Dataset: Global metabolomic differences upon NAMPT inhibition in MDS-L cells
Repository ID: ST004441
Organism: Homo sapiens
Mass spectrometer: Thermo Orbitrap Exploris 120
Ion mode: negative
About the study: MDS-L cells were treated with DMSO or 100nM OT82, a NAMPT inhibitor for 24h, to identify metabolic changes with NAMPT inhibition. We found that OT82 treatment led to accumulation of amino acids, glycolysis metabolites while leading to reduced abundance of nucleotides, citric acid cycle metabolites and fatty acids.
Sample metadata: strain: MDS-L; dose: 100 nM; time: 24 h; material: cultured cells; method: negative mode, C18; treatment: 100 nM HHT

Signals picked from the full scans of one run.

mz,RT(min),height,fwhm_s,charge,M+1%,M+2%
692.973,0.77,3.1e5,8,-,-,-
960.963,0.77,3.0e5,2,-,-,-
672.944,0.77,2.9e5,4,-,-,-
591.951,0.77,2.8e5,2,-,-,-
673.952,0.77,2.5e5,5,-,-,-
702.934,0.77,2.3e5,2,-,-,-
590.941,0.77,2.2e5,4,-,-,-
864.946,0.77,1.9e5,2,-,-,-
454.930,0.77,1.8e5,4,-,-,-
690.950,0.77,1.6e5,4,-,-,-
238.994,0.77,1.4e5,2,-,-,-
743.934,0.77,1.3e5,2,-,-,-
700.939,0.78,3.6e5,6,-,-,-
837.957,0.78,2.6e5,4,-,-,-
836.951,0.78,2.6e5,2,-,-,-
782.943,0.78,2.4e5,5,-,-,-
754.948,0.78,2.2e5,6,-,-,-
902.922,0.78,2.1e5,3,-,-,-
626.944,0.78,2.0e5,6,-,-,-
812.932,0.78,1.6e5,3,-,-,-
127.997,0.78,1.6e5,6,-,-,-
120.032,0.78,1.6e5,50,-,-,-
644.933,0.78,1.4e5,1,-,-,-
644.974,0.78,3.7e5,4,2,43,-
603.973,0.78,3.5e5,4,-,-,-
772.953,0.78,2.0e5,2,-,-,-
649.948,0.78,1.9e5,3,-,-,-
623.969,0.78,1.8e5,5,-,-,-
760.972,0.78,1.7e5,4,-,-,-
808.981,0.78,1.7e5,3,-,-,-
849.939,0.78,1.6e5,5,-,-,-
486.007,0.79,3.7e5,7,-,-,-
678.970,0.79,2.7e5,4,-,-,-
712.963,0.79,2.7e5,6,-,-,-
637.966,0.79,2.6e5,2,-,-,-
731.033,0.79,2.4e5,4,-,-,-
649.030,0.79,2.3e5,3,-,-,-
652.962,0.79,2.0e5,5,-,-,-
615.954,0.79,1.9e5,5,-,-,-
767.938,0.79,1.8e5,1,-,-,-
130.944,0.79,1.8e5,2,-,-,-
705.944,0.79,1.7e5,1,-,-,-
797.000,0.79,1.7e5,4,-,-,-
555.963,0.79,1.6e5,2,-,-,-
456.972,0.79,1.4e5,1,-,-,-
428.977,0.79,2.3e5,8,-,-,-
732.016,0.79,2.2e5,5,-,-,-
801.973,0.79,2.1e5,3,-,-,-
873.942,0.79,1.7e5,3,-,-,-
838.002,0.79,1.6e5,4,-,-,-
500.977,0.79,1.5e5,6,-,-,-
71.014,0.79,1.4e5,2,-,-,-
768.480,0.79,1.2e5,2,-,-,-
883.977,0.79,1.0e5,4,-,-,-
849.982,0.79,2.3e5,2,-,-,-
744.475,0.79,2.2e5,2,-,-,-
587.982,0.79,2.0e5,2,-,-,-
861.964,0.79,1.9e5,2,-,-,-
553.990,0.79,1.8e5,5,-,-,-
510.980,0.79,1.8e5,4,-,-,-
811.950,0.79,1.6e5,5,-,-,-
874.487,0.79,1.5e5,4,-,-,-
716.997,0.80,3.6e5,6,1,58,-
635.992,0.80,3.2e5,3,-,-,-
647.972,0.80,2.9e5,5,-,-,-
567.027,0.80,2.8e5,3,-,-,-
600.971,0.80,2.6e5,4,-,-,-
630.960,0.80,2.6e5,4,-,-,-
533.992,0.80,2.6e5,4,-,-,-
577.010,0.80,2.5e5,6,-,-,-
907.980,0.80,2.5e5,4,-,-,-
755.954,0.80,2.5e5,5,-,-,-
673.028,0.80,2.4e5,3,-,-,-
722.967,0.80,2.0e5,3,-,-,-
764.977,0.80,1.9e5,5,-,-,-
719.970,0.80,1.8e5,4,-,-,-
404.998,0.80,1.8e5,7,-,-,-
398.987,0.80,1.7e5,4,-,-,-
385.008,0.80,1.7e5,2,-,-,-
665.486,0.80,1.7e5,4,-,-,-
781.003,0.80,1.7e5,4,-,-,-
895.958,0.80,1.5e5,2,-,-,-
741.956,0.80,1.5e5,4,-,-,-
894.934,0.80,1.3e5,4,-,-,-
755.976,0.80,1.3e5,6,-,-,-
770.977,0.80,1.2e5,1,-,-,-
779.960,0.80,3.7e5,3,-,-,-
885.964,0.80,3.4e5,4,-,-,-
705.986,0.80,3.4e5,4,-,-,-
710.481,0.80,3.4e5,2,-,-,-
616.497,0.80,3.2e5,4,-,-,-
669.479,0.80,2.8e5,4,-,-,-
606.970,0.80,2.7e5,4,-,-,-
717.044,0.80,2.4e5,6,-,-,-
306.981,0.80,2.4e5,8,-,-,-
375.015,0.80,2.3e5,7,-,-,-
729.975,0.80,2.2e5,4,-,-,-
669.957,0.80,2.1e5,4,-,-,-
640.964,0.80,2.1e5,4,-,-,-
966.959,0.80,2.0e5,5,-,-,-
316.984,0.80,1.9e5,2,-,-,-
376.096,0.80,1.9e5,2,-,-,-
606.999,0.80,1.8e5,5,-,-,-
915.966,0.80,1.8e5,4,-,-,-
720.950,0.80,1.8e5,6,-,-,-
951.996,0.80,1.7e5,3,-,-,-
587.476,0.80,1.6e5,4,-,-,-
142.996,0.80,1.5e5,4,-,-,-
747.489,0.80,1.5e5,4,-,-,-
904.964,0.80,1.4e5,4,-,-,-
884.956,0.81,3.2e5,5,-,-,-
628.982,0.81,3.2e5,2,-,-,-
739.501,0.81,2.7e5,5,-,-,-
780.981,0.81,2.4e5,4,-,-,-
695.963,0.81,2.2e5,2,1,62,-
893.955,0.81,2.0e5,3,-,-,-
278.987,0.81,1.7e5,3,-,-,-
621.469,0.81,1.7e5,1,-,-,-
833.485,0.81,1.6e5,4,-,-,-
693.963,0.81,1.6e5,5,-,-,-
604.475,0.81,1.5e5,4,-,-,-
899.014,0.81,1.4e5,3,-,-,-
791.941,0.81,1.1e5,2,-,-,-
778.968,0.81,1.0e5,2,-,-,-
763.463,0.81,1.0e5,1,-,-,-
657.498,0.81,3.7e5,4,-,-,-
809.022,0.81,3.4e5,4,-,-,-
738.959,0.81,3.3e5,4,-,-,-
635.963,0.81,3.3e5,5,-,-,-
698.500,0.81,3.3e5,4,-,-,-
813.016,0.81,3.3e5,5,-,-,-
687.007,0.81,3.2e5,6,-,-,-
727.019,0.81,3.2e5,5,2,53,-
688.974,0.81,3.2e5,4,2,44,-
802.953,0.81,3.1e5,4,-,-,-
891.025,0.81,3.0e5,4,-,-,-
767.979,0.81,2.8e5,4,-,-,-
802.014,0.81,2.8e5,3,-,-,-
565.969,0.81,2.7e5,2,-,-,-
731.951,0.81,2.5e5,5,-,-,-
686.018,0.81,2.5e5,4,-,-,-
869.992,0.81,2.5e5,4,-,-,-
937.000,0.81,2.2e5,4,-,-,-
457.018,0.81,2.2e5,5,-,-,-
818.969,0.81,1.9e5,2,-,-,-
840.971,0.81,1.8e5,4,-,-,-
903.508,0.81,1.7e5,3,2,156,-
934.955,0.81,1.7e5,2,-,-,-
232.966,0.81,1.7e5,2,-,-,-
654.962,0.81,1.6e5,5,-,-,-
833.963,0.81,1.6e5,5,-,-,-
458.100,0.81,1.6e5,2,-,-,-
294.093,0.81,1.6e5,2,-,-,-
737.962,0.81,1.5e5,3,-,-,-
890.941,0.81,1.5e5,5,-,-,-
553.012,0.81,1.5e5,2,-,-,-
115.040,0.81,1.5e5,4,-,-,-
784.934,0.81,1.4e5,2,-,-,-
736.965,0.81,1.3e5,3,-,-,-
862.984,0.81,1.2e5,4,-,-,-
950.928,0.81,1.2e5,4,-,-,-
717.966,0.82,3.7e5,4,-,-,-
493.994,0.82,3.7e5,6,-,-,-
862.004,0.82,3.7e5,4,2,68,-
567.986,0.82,3.6e5,4,-,-,-
944.007,0.82,3.2e5,4,-,-,-
579.966,0.82,3.1e5,5,-,-,-
828.990,0.82,3.1e5,4,2,59,-
843.016,0.82,3.1e5,4,-,-,-
895.998,0.82,3.0e5,2,-,-,-
860.995,0.82,3.0e5,5,-,-,-
721.960,0.82,2.8e5,4,-,-,-
798.045,0.82,2.7e5,7,-,-,-
955.988,0.82,2.6e5,4,-,-,-
910.993,0.82,2.5e5,2,2,56,-
691.492,0.82,2.4e5,4,-,-,-
792.484,0.82,2.4e5,4,-,-,-
575.495,0.82,2.4e5,4,-,-,-
710.958,0.82,2.3e5,5,-,-,-
682.974,0.82,2.3e5,6,-,-,-
765.985,0.82,2.2e5,4,-,-,-
688.944,0.82,2.1e5,5,-,-,-
594.961,0.82,1.9e5,5,-,-,-
922.974,0.82,1.9e5,4,-,-,-
927.970,0.82,1.8e5,3,-,-,-
703.473,0.82,1.8e5,4,-,-,-
884.018,0.82,1.7e5,4,-,-,-
778.935,0.82,1.6e5,5,-,-,-
676.993,0.82,1.6e5,4,-,-,-
346.974,0.82,1.6e5,7,-,-,-
538.964,0.82,1.5e5,3,-,-,-
845.466,0.82,1.5e5,1,2,127,-
809.524,0.82,1.4e5,4,-,-,-
750.939,0.82,1.3e5,2,-,-,-
813.953,0.82,1.3e5,3,-,-,-
638.947,0.82,1.3e5,6,-,-,-
582.980,0.82,3.4e5,5,-,-,-
545.973,0.82,3.2e5,3,-,-,-
866.976,0.82,3.2e5,1,2,56,-
623.983,0.82,3.0e5,2,-,-,-
639.956,0.82,2.9e5,3,-,-,-
698.978,0.82,2.4e5,5,-,-,-
932.027,0.82,2.1e5,4,-,-,-
643.982,0.82,2.1e5,5,-,-,-
657.976,0.82,2.1e5,4,-,-,-
920.046,0.82,1.9e5,3,-,-,-
874.966,0.82,1.8e5,4,-,-,-
773.496,0.82,1.6e5,4,-,-,-
636.493,0.82,1.5e5,3,-,-,-
948.980,0.82,1.5e5,4,-,-,-
856.945,0.82,1.3e5,1,-,-,-
810.002,0.82,1.3e5,3,-,-,-
655.959,0.82,1.2e5,5,-,-,-
758.967,0.83,3.5e5,4,-,-,-
912.952,0.83,2.9e5,5,-,-,-
821.505,0.83,2.3e5,4,-,-,-
669.983,0.83,2.0e5,2,-,-,-
860.937,0.83,1.9e5,4,-,-,-
895.018,0.83,1.9e5,4,-,-,-
970.992,0.83,1.7e5,4,-,-,-
822.961,0.83,1.7e5,5,-,-,-
539.022,0.83,1.7e5,5,-,-,-
931.985,0.83,1.6e5,3,-,-,-
967.967,0.83,1.6e5,3,-,-,-
872.037,0.83,1.6e5,2,-,-,-
601.979,0.83,1.5e5,5,-,-,-
876.968,0.83,1.4e5,5,-,-,-
799.000,0.83,1.4e5,5,-,-,-
698.458,0.83,1.3e5,2,-,-,-
788.489,0.83,1.2e5,3,-,-,-
726.935,0.83,1.2e5,3,-,-,-
754.005,0.83,1.2e5,3,-,-,-
868.925,0.83,1.2e5,5,-,-,-
746.946,0.83,1.1e5,5,-,-,-
628.478,0.83,2.8e5,2,-,-,-
751.960,0.83,2.4e5,5,-,-,-
562.971,0.83,2.2e5,4,-,-,-
225.024,0.83,2.1e5,10,-,-,-
919.959,0.83,2.1e5,4,-,-,-
851.004,0.83,1.9e5,2,-,-,-
718.468,0.83,1.5e5,2,-,-,-
734.965,0.83,1.4e5,2,-,-,-
744.952,0.83,1.2e5,4,-,-,-
87.009,0.83,1.1e5,6,-,-,-
952.496,0.83,1.1e5,2,-,-,-
781.482,0.83,7.7e4,2,-,-,-
746.987,0.83,3.7e5,5,-,-,-
813.995,0.83,3.2e5,5,2,55,-
787.988,0.83,3.2e5,4,-,-,-
873.985,0.83,3.1e5,4,-,-,-
854.999,0.83,3.1e5,9,2,68,-
942.941,0.83,2.9e5,4,-,-,-
961.047,0.83,2.8e5,5,-,-,-
865.029,0.83,2.7e5,5,-,-,-
576.952,0.83,2.6e5,7,-,-,-
683.982,0.83,2.6e5,4,-,-,-
914.987,0.83,2.3e5,4,-,-,-
770.948,0.83,2.2e5,3,-,-,-
740.958,0.83,2.1e5,6,-,-,-
739.980,0.83,2.1e5,2,-,-,-
679.009,0.83,1.9e5,5,-,-,-
651.009,0.83,1.8e5,5,-,-,-
673.973,0.83,1.7e5,1,-,-,-
858.011,0.83,1.6e5,3,-,-,-
616.974,0.83,1.5e5,3,-,-,-
514.951,0.83,1.5e5,3,-,-,-
803.962,0.84,3.4e5,4,-,-,-
918.980,0.84,3.3e5,5,-,-,-
784.974,0.84,3.0e5,5,2,67,-
761.013,0.84,2.4e5,5,-,-,-
794.966,0.84,2.1e5,6,-,-,-
852.951,0.84,1.9e5,2,-,-,-
546.962,0.84,1.8e5,4,-,-,-
569.005,0.84,1.8e5,5,-,-,-
821.982,0.84,1.8e5,4,-,-,-
925.521,0.84,1.7e5,2,-,-,-
487.001,0.84,1.7e5,5,-,-,-
576.997,0.84,1.2e5,5,-,-,-
591.971,0.84,1.2e5,3,-,-,-
738.917,0.84,1.1e5,4,-,-,-
636.969,0.84,8.9e4,2,-,-,-
825.976,0.84,2.8e5,5,2,59,-
799.969,0.84,2.5e5,5,-,-,-
238.994,0.84,2.0e5,5,-,-,-
210.008,0.84,1.5e5,4,-,-,-
772.952,0.84,1.3e5,2,-,-,-
733.012,0.84,1.2e5,3,-,-,-
602.977,0.85,1.1e5,3,-,-,-
800.470,0.85,1.1e5,2,-,-,-
658.955,0.85,2.1e5,6,-,-,-
763.941,0.85,1.8e5,1,-,-,-
729.946,0.85,1.5e5,4,-,-,-
730.929,0.85,1.4e5,2,-,-,-
456.972,0.85,1.2e5,3,-,-,-
681.460,0.85,8.0e4,2,-,-,-
75.009,0.86,3.2e5,17,-,-,-
380.935,0.86,1.4e5,3,-,-,-
898.928,0.86,1.2e5,1,-,-,-
650.968,0.86,1.1e5,2,-,-,-
460.959,0.86,1.0e5,2,-,-,-
690.949,0.86,7.9e4,1,-,-,-
426.961,0.86,3.1e5,5,-,-,-
278.987,0.86,1.8e5,4,-,-,-
606.941,0.86,1.2e5,2,-,-,-
462.938,0.86,1.1e5,2,-,-,-
626.943,0.86,1.0e5,2,-,-,-
628.966,0.86,9.5e4,3,-,-,-
538.975,0.86,9.3e4,1,-,-,-
704.919,0.86,9.3e4,2,-,-,-
443.996,0.86,6.8e4,2,-,-,-
255.108,0.86,6.6e4,2,-,-,-
618.936,0.87,1.2e5,1,-,-,-
198.976,0.87,9.3e4,3,-,-,-
566.923,0.87,8.6e4,4,-,-,-
261.985,0.87,8.0e4,78,-,-,-
648.926,0.87,6.9e4,2,-,-,-
179.056,0.87,6.7e4,2,-,-,-
685.933,0.87,6.3e4,1,-,-,-
598.955,0.87,3.3e5,3,-,-,-
344.958,0.87,2.4e5,5,-,-,-
494.949,0.87,1.6e5,7,-,-,-
93.021,0.87,1.3e5,17,-,-,-
464.959,0.87,9.5e4,4,-,-,-
656.913,0.87,9.2e4,2,-,-,-
414.006,0.87,6.6e4,2,-,-,-
642.898,0.87,6.6e4,2,-,-,-
624.932,0.87,5.9e4,2,-,-,-
480.990,0.87,5.3e4,2,-,-,-
562.936,0.87,5.1e4,2,-,-,-
386.943,0.88,2.8e5,3,-,-,-
185.043,0.88,2.2e5,7,-,-,-
548.957,0.88,2.1e5,8,-,-,-
518.967,0.88,2.0e5,3,1,22,-
466.954,0.88,1.6e5,3,-,-,-
536.933,0.88,1.4e5,4,-,-,-
484.920,0.88,1.2e5,3,-,-,-
614.929,0.88,1.1e5,4,-,-,-
316.984,0.88,1.1e5,3,-,-,-
590.942,0.88,1.0e5,2,-,-,-
322.968,0.88,1.0e5,2,-,-,-
616.945,0.88,9.7e4,2,-,-,-
454.930,0.88,9.5e4,4,-,-,-
622.916,0.88,9.1e4,2,-,-,-
171.028,0.88,8.7e4,1,-,-,-
534.942,0.88,8.3e4,2,-,-,-
698.948,0.88,6.8e4,2,-,-,-
122.025,0.88,6.7e4,1,-,-,-
402.917,0.88,6.6e4,4,-,-,-
378.956,0.88,6.5e4,2,-,-,-
388.940,0.88,6.3e4,2,-,-,-
71.013,0.88,6.1e4,1,-,-,-
524.913,0.88,5.1e4,3,-,-,-
422.919,0.88,4.7e4,3,-,-,-
470.961,0.88,4.2e4,2,-,-,-
436.964,0.88,1.8e5,3,-,-,-
516.952,0.88,1.6e5,4,-,-,-
434.949,0.88,1.6e5,4,-,-,-
584.939,0.88,1.1e5,3,-,-,-
173.104,0.88,9.9e4,5,-,-,-
372.927,0.88,9.7e4,4,-,-,-
330.943,0.88,8.6e4,4,-,-,-
556.944,0.88,7.9e4,2,-,-,-
404.971,0.88,5.8e4,1,-,-,-
388.959,0.88,5.1e4,2,-,-,-
283.961,0.88,3.2e4,3,-,-,-
314.969,0.88,3.5e5,4,1,11,-
320.971,0.88,2.1e5,3,-,-,-
572.918,0.88,7.6e4,1,-,-,-
124.040,0.88,7.1e4,15,-,-,-
552.907,0.88,6.6e4,1,-,-,-
450.922,0.88,5.5e4,3,-,-,-
336.945,0.88,4.4e4,3,-,-,-
662.908,0.88,4.0e4,2,-,-,-
590.884,0.88,3.4e4,1,-,-,-
304.940,0.89,1.9e5,5,-,-,-
354.961,0.89,1.4e5,4,-,-,-
412.946,0.89,1.2e5,4,-,-,-
104.954,0.89,1.1e5,4,-,-,-
384.951,0.89,1.1e5,4,-,-,-
114.980,0.89,7.2e4,5,-,-,-
452.938,0.89,5.9e4,3,-,-,-
504.952,0.89,4.9e4,4,-,-,-
542.929,0.89,4.1e4,3,-,-,-
340.946,0.89,3.9e4,3,-,-,-
690.904,0.89,3.4e4,1,-,-,-
510.897,0.89,3.2e4,2,-,-,-
286.974,0.89,3.8e5,5,-,-,-
302.948,0.89,1.1e5,5,-,-,-
508.939,0.89,9.7e4,3,-,-,-
426.935,0.89,9.0e4,4,-,-,-
247.985,0.89,8.5e4,4,-,-,-
180.067,0.89,8.4e4,2,-,-,-
196.983,0.89,6.2e4,4,-,-,-
300.953,0.89,5.9e4,5,-,-,-
294.093,0.89,5.7e4,2,-,-,-
306.937,0.89,5.2e4,4,-,-,-
494.923,0.89,5.0e4,2,-,-,-
80.002,0.89,4.6e4,35,-,-,-
412.920,0.89,4.4e4,4,-,-,-
442.910,0.89,4.4e4,2,-,-,-
